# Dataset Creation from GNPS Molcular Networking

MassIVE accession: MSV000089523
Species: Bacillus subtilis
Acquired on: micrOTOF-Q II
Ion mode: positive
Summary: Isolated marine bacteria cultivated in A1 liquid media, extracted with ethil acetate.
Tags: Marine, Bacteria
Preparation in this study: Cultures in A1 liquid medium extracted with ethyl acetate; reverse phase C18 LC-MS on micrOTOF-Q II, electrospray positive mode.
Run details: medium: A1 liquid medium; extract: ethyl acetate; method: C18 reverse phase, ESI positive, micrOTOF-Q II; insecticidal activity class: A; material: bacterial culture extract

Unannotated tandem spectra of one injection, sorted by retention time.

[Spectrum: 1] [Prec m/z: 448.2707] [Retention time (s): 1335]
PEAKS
91.0571; 35
95.0794; 48
97.0657; 40
105.0704; 50
106.0553; 47
118.0508; 40
119.0804; 36
120.9902; 37
130.0597; 47
144.0624; 58
265.1619; 34
271.1509; 36
275.1763; 50
281.1046; 35
285.1907; 35
290.1702; 41
295.2187; 37
337.2213; 44
341.1819; 40
369.3525; 43
387.2013; 34
388.2987; 41
389.3065; 39
395.2876; 35
397.3127; 100
405.1232; 34
405.2320; 41
406.2298; 34
413.2545; 35
414.3118; 85
415.2575; 34
418.1418; 39
430.3270; 40
440.1816; 44
446.1554; 44
446.2681; 81

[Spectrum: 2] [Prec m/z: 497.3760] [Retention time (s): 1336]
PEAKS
91.0442; 21
96.0853; 14
107.0889; 21
109.0552; 14
130.0406; 25
160.0649; 18
219.0620; 17
264.0678; 15
267.1104; 14
269.1017; 56
270.1061; 26
276.2305; 16
277.2122; 84
278.7928; 14
290.1058; 15
296.1038; 22
302.1358; 15
305.0843; 15
314.1834; 16
323.2522; 14
324.1175; 100
325.1207; 14
343.1426; 14
349.1145; 15
356.3212; 22
361.2763; 17
363.3146; 22
373.3307; 15
379.3343; 24
447.2329; 16
460.9781; 14
465.2748; 15
468.1369; 16
482.4027; 88
483.3723; 40
495.2150; 97

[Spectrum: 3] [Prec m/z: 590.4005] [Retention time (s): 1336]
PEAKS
95.0804; 19
107.0854; 23
130.0550; 24
151.0466; 21
272.2153; 21
300.1986; 20
309.1809; 38
310.1314; 22
327.1878; 37
330.0710; 20
337.2878; 19
342.2820; 21
348.1693; 23
350.1950; 22
353.2679; 21
353.4065; 22
357.0402; 20
363.1065; 20
374.2788; 20
387.2882; 20
397.2732; 25
399.1465; 19
412.2809; 23
421.0911; 24
441.2606; 21
448.2131; 21
452.1551; 29
460.2724; 23
462.2439; 100
468.3123; 20
473.1774; 27
503.2988; 22
527.1502; 24
549.3128; 25
575.3620; 45
588.3832; 50

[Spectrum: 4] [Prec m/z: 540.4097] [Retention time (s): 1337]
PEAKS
91.0537; 34
99.0765; 22
107.0819; 36
110.0592; 37
119.0884; 21
122.0777; 23
137.1364; 23
158.1235; 28
267.1278; 34
272.0533; 21
283.1932; 21
292.0510; 36
307.2141; 22
309.2269; 25
310.1115; 20
320.1042; 21
328.1339; 30
348.1152; 25
355.3468; 24
365.2117; 52
371.2800; 23
372.2662; 21
405.2688; 21
421.2735; 64
422.1914; 33
433.3344; 25
457.3262; 26
481.3060; 40
495.2400; 24
500.1750; 27
502.2706; 21
520.3303; 39
523.3956; 61
524.3990; 27
525.3877; 21
538.3474; 100

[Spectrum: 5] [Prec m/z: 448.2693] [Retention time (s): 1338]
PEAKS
97.0156; 35
107.0888; 39
110.0680; 33
117.9892; 25
121.1000; 25
123.0732; 25
129.0766; 25
130.0648; 60
131.0511; 23
159.1102; 30
261.0811; 25
270.1048; 27
271.1819; 23
275.0722; 24
280.2301; 29
284.1582; 23
287.2748; 26
291.1441; 31
295.1888; 27
296.2798; 25
311.3166; 22
316.1411; 32
318.1609; 22
329.1231; 22
374.0790; 27
379.3003; 40
397.2881; 32
399.2135; 28
408.2965; 100
412.3618; 24
414.2349; 22
415.3080; 49
429.3114; 39
432.1358; 34
446.2936; 51
448.2728; 61

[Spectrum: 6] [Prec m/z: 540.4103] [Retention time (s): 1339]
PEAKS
99.0812; 43
118.0697; 28
120.0797; 32
131.0650; 29
152.0121; 32
256.0649; 28
270.0428; 60
271.1357; 28
275.3090; 28
278.1469; 32
289.1610; 35
292.0611; 100
293.1881; 35
307.2297; 29
311.1768; 29
319.2340; 30
329.1488; 34
352.1249; 45
355.1937; 31
372.1144; 30
379.0830; 29
391.2591; 29
421.2732; 45
426.1017; 33
440.3015; 28
453.3401; 29
481.3462; 29
506.1793; 29
523.4172; 34
524.1182; 28
525.4108; 46
534.0565; 28
537.3521; 30
537.4921; 33
538.1964; 78
538.3465; 72

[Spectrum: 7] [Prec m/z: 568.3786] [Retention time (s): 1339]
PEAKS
95.0767; 29
98.9239; 27
101.0644; 27
108.0778; 29
109.1012; 32
112.0734; 37
119.0800; 27
133.0849; 27
144.0384; 26
270.1046; 27
299.1179; 26
310.1163; 35
311.0992; 67
317.2387; 46
327.2154; 48
335.2711; 43
348.3081; 29
351.2603; 29
355.2682; 100
359.1372; 28
362.1508; 27
388.2326; 28
399.2098; 32
418.3147; 30
426.1642; 27
429.1964; 27
430.1566; 54
434.1900; 35
446.2957; 31
459.2711; 30
471.3128; 29
483.0417; 29
529.7007; 26
561.9094; 33
565.2832; 28
568.3752; 73

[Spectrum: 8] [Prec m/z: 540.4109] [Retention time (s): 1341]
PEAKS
99.0751; 14
107.0800; 16
110.0551; 14
117.0934; 23
139.8832; 18
149.0685; 14
154.0772; 16
270.0304; 19
283.2498; 16
292.0563; 24
304.0142; 14
306.0801; 14
307.1790; 26
309.2358; 15
317.1613; 15
319.2375; 14
332.1296; 16
353.2458; 16
371.2363; 26
408.1742; 15
421.2861; 19
425.1766; 15
427.1177; 20
428.3055; 17
441.3857; 14
462.1536; 17
464.1543; 23
464.2798; 16
509.3112; 17
515.5252; 17
520.1929; 18
521.3604; 18
524.4119; 15
538.2114; 52
538.3251; 100
540.4181; 67

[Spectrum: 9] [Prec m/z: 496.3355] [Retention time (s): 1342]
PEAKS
95.0874; 2
98.9828; 5
100.9981; 2
104.1024; 37
105.0662; 2
107.0472; 3
114.0707; 2
124.9949; 12
130.0423; 8
184.0803; 3
267.2322; 2
272.1545; 3
295.1117; 4
305.0917; 5
319.1054; 2
320.1090; 8
321.1090; 9
322.0975; 3
323.1040; 4
324.1052; 3
324.9454; 3
330.0811; 2
347.1041; 4
348.1044; 12
349.1096; 3
350.1425; 7
377.1122; 5
405.3385; 3
406.1202; 6
464.1597; 61
465.1647; 18
466.1540; 6
478.3259; 15
479.3484; 4
494.2350; 4
496.3392; 100

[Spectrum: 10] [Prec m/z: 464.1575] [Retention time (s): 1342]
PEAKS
91.0433; 8
104.0604; 8
113.0906; 6
123.1011; 5
270.0257; 5
295.1153; 10
296.1037; 19
302.7417; 7
304.1961; 6
307.1140; 8
309.0877; 5
310.0184; 6
319.0845; 8
320.1107; 10
324.1168; 16
330.1603; 7
338.1301; 22
348.1050; 21
349.1253; 6
362.1570; 6
370.1655; 6
375.2348; 6
376.1118; 23
380.1420; 6
386.1918; 6
387.2378; 6
397.7909; 7
402.2403; 9
407.1243; 7
407.2516; 6
411.2859; 6
427.2200; 6
430.2014; 6
445.3061; 6
462.3489; 9
464.1626; 100

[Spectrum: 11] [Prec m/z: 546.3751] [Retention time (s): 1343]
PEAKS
126.0967; 45
131.0721; 41
161.0757; 34
259.2111; 33
264.0368; 37
270.2459; 45
271.0912; 33
273.2100; 45
280.1363; 37
283.1478; 52
305.2254; 55
309.1962; 32
310.1030; 35
311.1334; 40
322.1851; 38
327.1993; 62
335.1934; 53
337.1186; 37
338.0592; 37
344.2378; 34
366.1890; 37
371.2354; 78
373.2015; 45
378.1515; 34
395.2616; 37
411.2775; 46
422.1395; 40
438.1963; 35
446.2348; 42
477.3071; 38
513.2186; 42
520.3207; 65
528.3787; 33
531.3572; 34
543.4270; 100
544.3832; 48

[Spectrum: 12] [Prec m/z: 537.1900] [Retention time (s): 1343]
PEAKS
91.0496; 22
125.0802; 22
137.0967; 25
157.1222; 34
268.0998; 25
283.1635; 29
291.1923; 33
309.2322; 62
324.1992; 39
341.2201; 24
344.0968; 25
355.2714; 31
366.1514; 35
371.1001; 35
374.1268; 23
406.1235; 35
407.1438; 24
419.3942; 24
429.2286; 27
434.1394; 27
446.1433; 32
449.1292; 61
451.1872; 26
457.1142; 23
457.3294; 33
462.1915; 40
472.2539; 26
482.3737; 23
485.2854; 30
491.3234; 24
505.1684; 88
507.3318; 23
519.4916; 24
523.3782; 100
534.2942; 34
535.3215; 37

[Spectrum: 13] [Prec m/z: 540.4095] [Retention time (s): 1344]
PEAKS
91.0520; 15
99.0747; 31
105.0651; 26
109.1009; 21
115.0705; 43
117.1047; 20
119.0757; 14
130.0403; 19
157.1217; 58
269.1055; 14
270.0364; 38
273.2012; 20
282.1526; 14
287.1664; 14
288.0598; 16
291.2098; 36
300.2625; 13
306.0168; 15
310.0729; 23
315.1309; 19
324.3201; 17
331.2417; 14
349.2616; 25
350.2492; 14
363.2747; 14
373.2487; 21
405.3300; 14
406.1148; 16
424.1633; 15
426.1277; 43
449.1827; 15
486.2862; 19
521.2236; 14
523.3796; 100
524.3880; 26
538.3333; 74

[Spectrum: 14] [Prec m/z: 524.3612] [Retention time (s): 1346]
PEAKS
97.0632; 7
101.0650; 8
103.0526; 6
105.0611; 7
109.0571; 7
131.0772; 8
133.0887; 10
141.0643; 6
275.2020; 5
276.2240; 6
280.1649; 6
284.1863; 7
290.0879; 5
293.2229; 6
314.0722; 6
322.1297; 6
327.2053; 6
340.2729; 6
350.1295; 6
361.2746; 5
389.1255; 6
414.3145; 7
415.2847; 15
455.3093; 7
459.2890; 9
460.2658; 10
468.2540; 7
476.2986; 7
488.3643; 7
489.3369; 10
490.3336; 6
497.3259; 6
503.3142; 7
521.2818; 7
522.1797; 12
522.3544; 100

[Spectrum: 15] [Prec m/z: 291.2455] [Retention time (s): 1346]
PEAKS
100.0508; 37
106.0588; 100
107.0172; 20
117.0679; 87
128.0698; 80
133.1030; 61
136.9788; 48
140.0525; 50
261.1215; 100
262.0580; 100
273.2135; 70
275.2014; 87
277.1869; 41
289.2531; 93

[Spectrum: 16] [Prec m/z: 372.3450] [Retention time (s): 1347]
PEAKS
88.0735; 10
95.0915; 6
96.0905; 6
98.0606; 6
110.0570; 10
117.0696; 8
135.0955; 7
268.2578; 5
270.2001; 6
273.1960; 5
284.1154; 5
293.2145; 5
301.1914; 5
307.2251; 6
311.0451; 5
311.2927; 59
312.3011; 19
313.1424; 5
313.2982; 5
316.2594; 6
319.2623; 7
320.1974; 5
321.2751; 5
324.3252; 9
325.3259; 59
335.2350; 5
337.2371; 6
340.1365; 5
354.1967; 5
355.2619; 8
356.2523; 6
367.1064; 5
367.9888; 5
369.3968; 8
370.3889; 85
372.3482; 100

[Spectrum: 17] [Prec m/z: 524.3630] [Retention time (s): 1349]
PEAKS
89.0531; 38
99.0791; 59
103.0339; 31
124.9932; 30
130.0391; 56
133.0826; 58
135.1509; 36
258.1842; 33
259.1223; 30
267.0954; 30
270.0544; 73
271.0681; 38
272.1558; 32
283.1676; 39
284.1819; 31
285.2349; 42
288.0949; 34
294.3098; 31
297.9953; 46
321.2691; 38
327.2000; 47
335.2265; 42
337.0894; 41
340.2832; 36
355.2550; 56
361.2433; 34
369.2373; 32
371.2495; 36
386.2197; 36
415.2194; 59
437.2393; 36
447.1320; 31
458.2754; 30
473.2721; 45
508.3421; 61
522.3621; 100

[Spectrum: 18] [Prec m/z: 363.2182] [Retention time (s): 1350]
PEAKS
79.0497; 13
91.0485; 51
95.0839; 55
96.0383; 28
99.0381; 93
100.0412; 45
104.9334; 20
105.0695; 100
106.0649; 80
109.0960; 30
123.1154; 45
232.7766; 19
261.1501; 37
262.1706; 56
266.1088; 47
282.0983; 30
284.9269; 6
286.3187; 16
297.6779; 6
299.2635; 34
300.0230; 42
302.1666; 48
314.0555; 51
318.1143; 46
322.3832; 31
323.2570; 27
327.2721; 33
329.2663; 43
342.2012; 18
343.2182; 22
344.1903; 38
346.2313; 37
347.0333; 19
349.2039; 37
361.2251; 30
361.3373; 36

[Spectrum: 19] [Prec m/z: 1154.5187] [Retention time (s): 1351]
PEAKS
155.0906; 11
219.9218; 7
307.1140; 8
339.1263; 7
341.1115; 8
342.1320; 7
345.1479; 22
349.2220; 8
353.2514; 7
363.1830; 7
376.1017; 8
409.3345; 7
411.3399; 7
527.2813; 7
539.2032; 15
539.4562; 9
565.5282; 10
595.2771; 7
635.0811; 8
639.2564; 7
711.2668; 9
729.2847; 8
749.2409; 9
749.3991; 9
755.5608; 8
778.3853; 7
811.4144; 7
815.3322; 8
848.3417; 7
881.3660; 7
901.3549; 12
1021.6684; 7
1137.5626; 7
1152.5598; 8
1152.7124; 9
1154.5159; 100

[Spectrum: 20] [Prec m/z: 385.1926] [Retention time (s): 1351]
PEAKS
92.9562; 12
105.0650; 71
117.0508; 34
119.1139; 30
129.0693; 26
263.8884; 16
270.2395; 27
281.1512; 17
287.2094; 24
292.2133; 24
301.1235; 36
302.1980; 23
307.1736; 18
310.1952; 35
312.3358; 15
324.1369; 31
324.3207; 93
325.3352; 35
326.3378; 23
327.0659; 61
344.0403; 23
347.2112; 30
348.2101; 24
349.2524; 37
350.1609; 16
366.1467; 39
366.7110; 17
367.2083; 23
367.3191; 44
368.1213; 25
368.2961; 23
369.2251; 60
371.1749; 25
382.8747; 18
383.1984; 28
383.3153; 100

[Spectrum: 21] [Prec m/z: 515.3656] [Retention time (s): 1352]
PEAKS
103.0541; 9
105.0729; 12
118.0848; 8
123.0800; 10
128.0697; 10
147.1071; 11
202.0787; 8
264.1281; 8
269.1098; 29
270.0331; 9
272.1014; 9
279.1839; 9
291.2173; 8
293.2056; 8
296.1113; 19
297.0959; 19
299.2683; 8
308.0789; 9
324.1126; 100
325.1062; 16
326.1176; 9
326.2232; 9
332.1757; 8
343.1811; 9
368.1279; 9
373.2555; 10
388.0732; 8
422.1827; 8
435.1665; 10
457.3154; 9
459.2742; 10
465.3977; 10
483.3442; 16
497.2466; 8
512.2984; 13
513.3389; 29

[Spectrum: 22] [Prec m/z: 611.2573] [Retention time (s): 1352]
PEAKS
95.0868; 23
107.0791; 22
109.1009; 21
113.0556; 44
117.0806; 29
130.0409; 54
175.0923; 21
272.0475; 21
273.2226; 21
277.1544; 24
286.2391; 21
289.1615; 29
324.0837; 23
329.1104; 22
336.1440; 23
339.1417; 25
346.1926; 20
348.1102; 100
349.1063; 20
353.2456; 22
355.2618; 44
356.2957; 21
362.1402; 26
372.2236; 32
373.2748; 33
377.0967; 34
394.1758; 29
425.2452; 21
436.1608; 43
443.6624; 30
477.3004; 22
513.3327; 21
560.3121; 21
578.5023; 22
593.2966; 27
609.3494; 27

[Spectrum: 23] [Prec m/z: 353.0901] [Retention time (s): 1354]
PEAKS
95.0803; 9
98.9797; 7
103.0677; 8
105.0693; 7
129.0586; 20
132.0366; 3
241.9693; 5
259.1752; 7
270.0232; 7
270.1902; 4
270.7192; 3
273.1561; 4
275.2017; 7
281.0873; 7
288.2759; 9
289.2708; 7
293.1444; 6
293.2340; 7
296.0985; 8
305.1504; 4
307.1969; 8
313.0555; 6
317.2227; 4
319.2137; 12
323.1133; 8
327.3219; 9
329.3283; 8
333.8877; 4
334.9001; 2
335.2793; 17
336.2797; 23
337.2446; 12
338.2403; 8
338.9251; 5
351.1691; 13
353.0859; 100

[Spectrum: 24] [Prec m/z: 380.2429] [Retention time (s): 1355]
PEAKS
55.0485; 4
91.0541; 14
95.0843; 6
99.0371; 16
105.0739; 11
107.0885; 10
109.0991; 8
111.1223; 7
115.0509; 6
119.0839; 11
121.1360; 4
123.0761; 12
127.0343; 4
130.0691; 4
132.0930; 4
141.0667; 5
143.0780; 4
161.1364; 4
212.1831; 4
241.1987; 4
271.0200; 7
283.3484; 5
308.9625; 5
309.2564; 100
310.2654; 38
316.0508; 5
321.0046; 4
327.2672; 27
328.2683; 13
345.2727; 6
346.1986; 8
349.0992; 5
363.3352; 4
364.2170; 7
378.2582; 8
380.2419; 4

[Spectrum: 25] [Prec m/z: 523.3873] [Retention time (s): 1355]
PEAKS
95.0807; 45
99.0455; 52
105.0610; 43
107.9670; 50
127.1064; 53
131.0840; 55
144.1053; 58
145.0992; 54
269.1042; 42
270.0889; 43
281.0983; 45
288.0814; 50
289.0856; 62
290.0995; 47
305.2186; 54
311.0901; 62
311.2389; 57
312.1852; 45
319.2034; 77
334.2313; 43
351.1726; 52
355.2493; 85
366.2404; 47
385.2137; 100
386.1899; 47
386.3042; 45
427.3166; 45
430.1863; 52
432.2312; 43
448.1733; 43
461.3834; 45
462.1123; 46
503.3798; 47
505.1838; 53
521.1876; 68
521.3279; 70

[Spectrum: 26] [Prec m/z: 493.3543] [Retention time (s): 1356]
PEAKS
94.0616; 50
101.0209; 30
109.0966; 65
130.0435; 100
131.0427; 74
139.1159; 28
143.0799; 40
254.9620; 32
260.1068; 27
264.0603; 28
280.0649; 32
291.2043; 29
294.9890; 26
295.1018; 29
302.2754; 30
306.1080; 29
310.1022; 38
313.1732; 27
317.1993; 30
321.2509; 31
324.1134; 50
341.2611; 26
342.1312; 28
357.0939; 42
367.3680; 28
391.2025; 30
397.3264; 29
405.2172; 35
411.3347; 27
427.3345; 26
429.4435; 35
439.2676; 28
443.3041; 28
473.2233; 34
476.2691; 28
491.2988; 46

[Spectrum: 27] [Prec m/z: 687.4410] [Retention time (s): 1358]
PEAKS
98.0558; 2
145.8767; 2
273.0880; 2
279.2703; 2
282.9636; 2
286.2484; 2
297.1604; 17
300.9547; 2
307.2638; 2
322.1144; 2
322.2384; 2
335.2048; 2
343.1317; 3
343.2115; 2
355.2959; 3
364.2608; 4
365.1039; 2
365.2632; 2
367.2697; 3
391.3688; 2
399.0850; 2
413.2530; 3
414.2562; 2
428.1969; 2
464.1261; 2
466.2573; 2
499.3531; 2
509.3336; 2
515.2808; 2
549.4659; 2
553.3185; 2
555.1581; 2
670.3879; 4
672.4661; 2
685.3962; 2
687.4413; 100

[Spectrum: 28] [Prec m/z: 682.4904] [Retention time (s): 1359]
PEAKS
101.0597; 4
105.0639; 6
107.0801; 4
123.0416; 2
270.0339; 3
311.1028; 5
317.1608; 3
337.2490; 4
340.1180; 2
353.2433; 2
354.9005; 2
355.2605; 100
356.2689; 30
357.2668; 7
373.2661; 13
374.2785; 3
378.6871; 2
389.1306; 5
397.2376; 3
432.3003; 3
435.2717; 2
469.2386; 3
471.3068; 41
472.3175; 11
479.3024; 3
489.3171; 8
490.3303; 4
533.0641; 4
556.1621; 3
569.1110; 2
611.4418; 9
612.4289; 3
629.4354; 3
630.4355; 5
649.3251; 2
680.3434; 3

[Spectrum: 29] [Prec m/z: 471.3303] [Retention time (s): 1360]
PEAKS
97.0642; 58
99.0750; 71
106.0656; 49
113.0326; 100
117.0657; 59
119.1148; 51
133.0832; 60
136.0751; 50
184.0114; 46
262.1354; 42
265.1406; 65
281.1365; 62
301.0031; 62
301.1127; 53
305.0766; 42
307.0858; 50
317.1075; 42
328.2960; 58
329.1839; 44
331.1208; 47
339.2213; 46
341.1887; 49
350.2458; 49
353.2302; 73
361.0310; 47
363.3188; 53
366.2918; 47
371.2360; 42
373.1921; 46
391.2388; 78
392.1169; 64
393.1330; 50
397.3130; 46
404.2740; 53
415.2132; 42
449.1514; 69

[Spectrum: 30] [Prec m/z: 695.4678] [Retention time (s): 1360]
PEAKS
95.0804; 20
107.0809; 24
123.1186; 21
168.0394; 21
264.1753; 21
271.1474; 21
293.7146; 26
307.2579; 91
308.2640; 100
309.1674; 38
315.2328; 21
317.6924; 21
325.1198; 26
327.2044; 34
333.2943; 20
343.2256; 22
353.0907; 44
355.2820; 22
374.1975; 24
392.0249; 24
395.2504; 23
407.2522; 20
427.2154; 23
437.2379; 30
451.1689; 44
456.3334; 29
478.2743; 21
534.3455; 20
559.3931; 21
624.2600; 21
641.5168; 22
677.4507; 28
690.1063; 23
692.4886; 22
693.3912; 23
695.4606; 47

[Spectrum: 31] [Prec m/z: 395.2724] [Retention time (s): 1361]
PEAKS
105.0666; 25
107.0826; 9
115.0938; 6
119.0640; 9
124.0481; 10
155.0757; 8
255.0758; 6
255.7714; 6
266.1619; 7
268.2005; 6
269.0899; 6
273.1874; 14
275.1109; 7
279.1180; 11
281.1767; 8
291.1959; 18
299.2537; 6
305.0831; 7
307.1985; 7
310.9207; 7
315.1992; 8
317.2030; 8
319.2136; 7
322.8524; 11
329.2062; 8
339.2450; 7
341.1754; 11
349.1186; 6
360.0539; 8
361.2367; 9
365.1150; 8
378.2882; 20
379.3034; 9
393.1362; 15
393.2698; 47
395.2767; 100

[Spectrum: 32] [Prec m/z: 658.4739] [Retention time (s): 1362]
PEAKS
89.0546; 16
101.0583; 100
155.0546; 15
268.0974; 15
279.0981; 17
289.1081; 19
293.1891; 15
297.1012; 16
308.1779; 14
319.1414; 18
326.1676; 15
330.1930; 17
338.1237; 26
338.2716; 24
343.2448; 19
346.1546; 44
347.1390; 18
348.1145; 20
349.1704; 16
353.2121; 31
355.2713; 35
365.2574; 25
367.2199; 15
376.1730; 15
389.2368; 18
407.3127; 20
415.2293; 15
426.3169; 15
464.1405; 15
485.2980; 16
617.2507; 22
641.4357; 44
643.4578; 62
655.2656; 21
656.3850; 40
656.4988; 22

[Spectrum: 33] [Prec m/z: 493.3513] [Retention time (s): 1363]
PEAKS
96.0813; 6
97.0591; 4
105.0791; 8
107.0766; 5
109.0939; 6
130.0349; 14
133.0835; 7
154.0949; 5
156.1144; 6
259.1242; 5
263.1115; 4
273.2404; 5
281.2418; 5
306.1264; 5
313.2175; 4
321.2472; 10
324.0953; 7
326.2108; 6
332.1223; 4
333.2430; 4
337.2501; 8
348.1054; 4
355.1324; 4
355.2635; 100
359.2169; 5
368.2841; 5
373.2733; 8
406.2925; 5
415.3229; 5
437.3386; 5
441.2828; 6
443.3525; 7
455.3058; 6
473.3432; 8
476.2018; 6
491.3279; 5

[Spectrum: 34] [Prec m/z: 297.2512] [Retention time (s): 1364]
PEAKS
98.9774; 19
100.0764; 21
101.0553; 16
105.0624; 21
107.0779; 15
124.1025; 50
156.1414; 100
157.0201; 4
267.1583; 21
269.0977; 29
278.2265; 20
278.9428; 8
295.2169; 15

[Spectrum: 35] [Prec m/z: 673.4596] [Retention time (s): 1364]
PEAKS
95.0820; 17
105.0708; 43
113.0600; 21
114.0512; 24
116.0677; 25
268.1049; 20
270.0272; 28
274.1852; 18
307.2561; 100
308.2619; 29
319.2574; 21
333.1606; 17
333.2723; 21
337.1102; 19
339.1240; 20
346.2577; 39
351.2866; 16
353.2596; 19
355.2755; 25
371.1577; 18
374.1246; 21
387.1792; 25
412.3172; 18
417.1586; 18
417.2974; 17
428.3463; 18
455.2436; 19
463.1720; 16
465.2672; 27
467.1994; 16
479.3316; 17
519.4089; 17
560.4908; 18
646.1092; 17
671.3411; 17
671.4964; 26

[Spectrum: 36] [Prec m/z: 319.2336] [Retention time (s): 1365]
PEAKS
83.0802; 7
107.0438; 1
110.1046; 5
111.1293; 7
121.1005; 5
123.0719; 6
125.0565; 7
143.1681; 5
155.1593; 4
231.9154; 1
259.0958; 6
265.1420; 5
279.2216; 6
281.2348; 4
283.2255; 9
286.0956; 5
287.0801; 3
287.2462; 7
287.7657; 1
289.1263; 6
290.9886; 5
292.2348; 1
293.1042; 2
298.8366; 3
300.1844; 4
301.2057; 10
302.1494; 4
302.2267; 4
307.3491; 2
317.0266; 2
317.1265; 14
319.2289; 100

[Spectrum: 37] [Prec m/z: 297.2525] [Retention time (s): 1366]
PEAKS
100.0149; 4
105.0628; 18
109.0777; 17
116.0729; 15
130.1469; 15
131.1626; 18
156.1379; 100
157.1378; 20
193.0835; 12
279.2258; 19
280.0716; 6
282.2175; 10
283.0081; 2
295.1945; 18

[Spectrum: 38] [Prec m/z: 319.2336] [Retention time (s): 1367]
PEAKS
95.0837; 5
97.0572; 3
105.0706; 10
107.0823; 7
109.1386; 6
111.0969; 9
112.9981; 8
116.0475; 8
121.1098; 6
127.0601; 5
130.0390; 6
139.0655; 3
145.0979; 6
175.1462; 7
249.7579; 3
261.0830; 6
271.1925; 9
274.0449; 4
282.1033; 8
285.2211; 7
288.1509; 5
301.2101; 19
317.1172; 4
317.3713; 3
317.6814; 2
319.2317; 100

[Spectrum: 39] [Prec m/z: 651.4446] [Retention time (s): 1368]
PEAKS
102.0931; 12
106.0543; 13
118.0599; 10
127.0845; 17
130.0300; 11
132.0376; 11
133.0752; 13
204.0314; 11
258.1484; 10
267.1685; 12
289.1468; 15
307.2588; 100
308.2649; 25
311.1140; 10
313.3343; 11
319.2480; 14
333.2561; 10
348.1016; 11
353.0645; 13
353.3282; 14
355.1213; 12
355.2616; 17
365.2477; 11
367.1716; 12
375.1196; 11
385.2006; 12
403.2003; 11
439.3330; 12
451.3550; 11
459.2823; 12
481.2138; 12
491.2814; 12
501.3235; 14
571.2247; 11
649.3768; 25
649.5487; 10

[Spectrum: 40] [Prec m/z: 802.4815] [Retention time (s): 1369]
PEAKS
95.0924; 4
105.0657; 3
109.0372; 5
109.1358; 3
110.0252; 5
111.1104; 3
123.1132; 3
127.0329; 3
130.0424; 3
163.0640; 3
269.1082; 3
279.1449; 3
309.1318; 4
338.0571; 4
351.1525; 3
355.9987; 3
403.2560; 4
414.2873; 3
436.3213; 3
441.0509; 3
443.3363; 25
444.3339; 8
461.3416; 100
461.4839; 4
462.3541; 58
463.3470; 12
464.3483; 3
485.2828; 3
554.1262; 3
558.2292; 3
605.5607; 3
614.1571; 3
627.2509; 3
636.8953; 3
650.4286; 3
688.3622; 3
